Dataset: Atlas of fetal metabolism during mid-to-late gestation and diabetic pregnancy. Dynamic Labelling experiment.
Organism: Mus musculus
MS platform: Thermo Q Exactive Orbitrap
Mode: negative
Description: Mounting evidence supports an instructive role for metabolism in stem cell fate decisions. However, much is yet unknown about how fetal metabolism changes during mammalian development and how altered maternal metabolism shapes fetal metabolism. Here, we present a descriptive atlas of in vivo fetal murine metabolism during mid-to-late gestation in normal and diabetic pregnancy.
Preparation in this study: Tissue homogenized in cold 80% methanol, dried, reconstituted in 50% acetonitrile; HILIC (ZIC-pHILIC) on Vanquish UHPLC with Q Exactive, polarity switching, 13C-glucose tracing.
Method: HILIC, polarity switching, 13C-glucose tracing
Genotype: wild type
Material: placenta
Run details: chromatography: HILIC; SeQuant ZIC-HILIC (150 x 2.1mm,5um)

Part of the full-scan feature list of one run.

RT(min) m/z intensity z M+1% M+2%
10.92 97.028 9.1e3 - - -
10.97 264.951 1.7e5 1 15 -
10.97 166.974 4.7e4 - - -
10.97 267.962 4.2e4 - - -
10.97 286.933 3.5e4 - - -
10.97 615.090 3.1e4 - - -
10.97 308.915 2.0e4 - - -
10.97 145.013 1.4e4 - - -
10.97 169.984 1.2e4 - - -
11.03 201.135 1.8e5 1 10 -
11.03 223.117 1.7e4 - - -
11.03 330.896 1.1e4 - - -
11.03 182.987 1.1e4 - - -
11.03 194.982 8.4e3 - - -
11.09 206.910 9.8e3 - - -
11.09 99.007 9.4e3 - - -
11.09 134.984 6.5e3 - - -
11.14 244.905 9.8e4 - - -
11.14 368.998 4.2e4 - - -
11.14 260.879 8.6e3 - - -
11.14 215.092 7.6e3 - - -
11.14 182.930 7.4e3 - - -
11.20 416.841 3.8e4 - - -
11.20 320.895 2.9e4 - - -
11.20 216.134 1.5e4 - - -
11.20 386.846 1.2e4 - - -
11.20 219.939 9.5e3 - - -
11.20 207.936 9.4e3 - - -
11.20 224.905 9.1e3 - - -
11.20 292.191 7.2e3 - - -
11.26 161.092 1.9e4 - - -
11.26 131.035 1.6e4 - - -
11.26 452.817 1.1e4 - - -
11.26 272.921 8.2e3 - - -
11.31 204.912 1.1e5 - - -
11.31 189.123 4.9e4 - - -
11.31 171.074 1.6e4 - - -
11.31 211.105 1.6e4 - - -
11.31 456.834 1.4e4 - - -
11.31 220.886 1.0e4 - - -
11.31 164.045 8.6e3 - - -
11.31 216.927 7.4e3 - - -
11.37 432.969 4.3e4 - - -
11.37 132.922 3.3e4 - - -
11.37 260.928 1.8e4 - - -
11.37 284.866 1.0e4 - - -
11.37 198.077 9.2e3 - - -
11.37 111.055 8.1e3 - - -
11.43 579.025 1.6e5 1 34 23
11.43 497.064 1.0e5 - - -
11.43 402.994 4.3e4 - - -
11.43 585.045 3.3e4 - - -
11.43 582.035 2.7e4 - - -
11.43 274.880 2.0e4 - - -
11.43 110.938 1.3e4 - - -
11.43 116.933 1.2e4 - - -
11.48 114.933 1.3e5 - - -
11.48 192.910 1.0e5 - - -
11.48 442.016 9.0e4 - - -
11.48 543.964 8.4e4 - - -
11.48 196.902 8.1e4 - - -
11.48 118.925 6.2e4 - - -
11.48 99.924 5.8e4 - - -
11.48 273.882 5.5e4 - - -
11.48 565.945 5.2e4 - - -
11.48 176.894 4.3e4 - - -
11.48 587.927 3.2e4 - - -
11.48 362.050 3.0e4 - - -
11.48 178.902 2.8e4 - - -
11.48 138.909 2.3e4 - - -
11.48 609.909 2.2e4 - - -
11.48 350.859 2.1e4 - - -
11.48 156.920 1.5e4 - - -
11.48 270.888 1.3e4 - - -
11.48 143.914 1.2e4 - - -
11.48 103.002 8.3e3 - - -
11.48 154.050 7.1e3 - - -
11.54 258.920 2.4e4 - - -
11.54 237.098 2.3e4 - - -
11.54 194.912 1.2e4 - - -
11.54 236.920 1.2e4 - - -
11.54 197.957 8.8e3 - - -
11.54 200.172 8.2e3 - - -
11.54 83.012 6.9e3 - - -
11.60 350.869 5.4e4 - - -
11.60 259.022 4.2e4 - - -
11.60 168.989 2.7e4 - - -
11.60 433.948 1.4e4 - - -
11.65 206.949 1.0e5 - - -
11.71 277.924 6.3e4 - - -
11.71 101.979 7.9e3 - - -
11.77 128.070 8.5e4 - - -
11.77 187.144 6.5e4 - - -
11.77 144.974 3.5e4 - - -
11.77 178.933 2.1e4 - - -
11.77 506.830 1.3e4 - - -
11.77 499.919 1.2e4 - - -
11.77 282.910 1.2e4 - - -
11.77 359.890 8.6e3 - - -
11.82 310.877 7.8e4 - - -
11.82 268.924 6.1e4 - - -
11.82 244.874 1.9e4 - - -
11.82 589.909 1.7e4 - - -
11.82 210.080 1.4e4 - - -
11.82 320.874 1.2e4 - - -
11.82 234.932 1.0e4 - - -
11.82 313.014 9.2e3 - - -
11.82 172.991 6.9e3 - - -
11.88 294.903 1.6e5 - - -
11.88 321.010 2.4e4 - - -
11.88 229.918 8.5e3 - - -
11.88 305.215 7.8e3 - - -
11.94 334.895 1.8e5 - - -
11.94 400.867 1.0e5 - - -
11.94 312.913 6.6e4 - - -
11.94 171.959 4.0e4 - - -
11.94 343.895 2.6e4 - - -
11.94 96.987 1.7e4 - - -
11.94 258.903 1.4e4 - - -
11.94 413.958 1.2e4 - - -
11.94 177.902 1.2e4 - - -
11.94 253.905 1.1e4 - - -
11.94 116.924 1.0e4 - - -
11.94 326.851 1.0e4 - - -
11.94 368.882 8.7e3 - - -
11.94 313.900 8.4e3 - - -
11.94 127.014 8.4e3 - - -
11.94 347.885 8.2e3 - - -
11.94 192.102 7.7e3 - - -
11.94 156.102 6.5e3 - - -
11.99 377.982 7.4e4 - - -
11.99 237.931 4.0e4 - - -
11.99 440.859 3.3e4 - - -
11.99 136.890 3.1e4 - - -
11.99 198.953 3.1e4 - - -
11.99 483.946 3.1e4 - - -
11.99 166.046 1.9e4 - - -
11.99 360.887 1.9e4 - - -
11.99 118.931 1.8e4 - - -
11.99 208.933 1.6e4 - - -
11.99 361.003 1.5e4 - - -
11.99 135.893 1.0e4 - - -
11.99 352.860 1.0e4 - - -
11.99 215.055 7.7e3 - - -
11.99 99.007 7.2e3 - - -
11.99 158.081 7.2e3 - - -
11.99 117.066 6.6e3 - - -
12.05 134.893 8.7e4 - - -
12.05 246.897 2.3e4 - - -
12.05 145.982 1.1e4 - - -
12.05 453.951 9.4e3 - - -
12.10 507.179 1.9e4 - - -
12.10 393.955 1.7e4 - - -
12.10 180.925 1.4e4 - - -
12.10 266.928 1.2e4 - - -
12.10 356.866 7.0e3 - - -
12.16 485.197 1.2e5 1 22 -
12.16 347.986 2.0e4 - - -
12.16 286.890 1.8e4 - - -
12.16 246.056 1.5e4 - - -
12.16 407.101 1.1e4 - - -
12.16 529.161 1.0e4 - - -
12.22 345.127 5.7e4 1 14 -
12.22 367.109 3.3e4 - - -
12.22 146.965 2.0e4 - - -
12.22 473.073 1.5e4 - - -
12.22 426.974 1.0e4 - - -
12.22 335.899 9.0e3 - - -
12.22 129.999 7.0e3 - - -
12.22 307.165 7.0e3 - - -
12.27 187.119 2.3e4 - - -
12.27 199.105 2.0e4 - - -
12.27 371.041 1.8e4 - - -
12.27 217.071 1.5e4 - - -
12.27 305.070 1.0e4 - - -
12.27 272.921 8.6e3 - - -
12.33 276.931 9.0e3 - - -
12.33 210.931 7.5e3 - - -
12.33 111.936 7.4e3 - - -
12.38 140.977 1.3e5 - - -
12.38 140.045 7.2e3 - - -
12.44 316.891 1.9e4 - - -
12.44 166.956 1.6e4 - - -
12.44 436.826 1.1e4 - - -
12.44 211.133 7.5e3 - - -
12.50 194.939 2.4e4 - - -
12.50 523.938 1.9e4 - - -
12.50 233.923 1.4e4 - - -
12.50 482.823 1.2e4 - - -
12.50 359.869 1.1e4 - - -
12.50 178.053 1.1e4 - - -
12.50 292.891 1.1e4 - - -
12.50 629.902 1.0e4 - - -
12.50 300.916 7.3e3 - - -
12.56 417.974 4.8e4 - - -
12.56 120.995 1.6e4 - - -
12.56 327.984 1.5e4 - - -
12.56 196.928 1.3e4 - - -
12.56 460.845 9.5e3 - - -
12.56 329.923 8.6e3 - - -
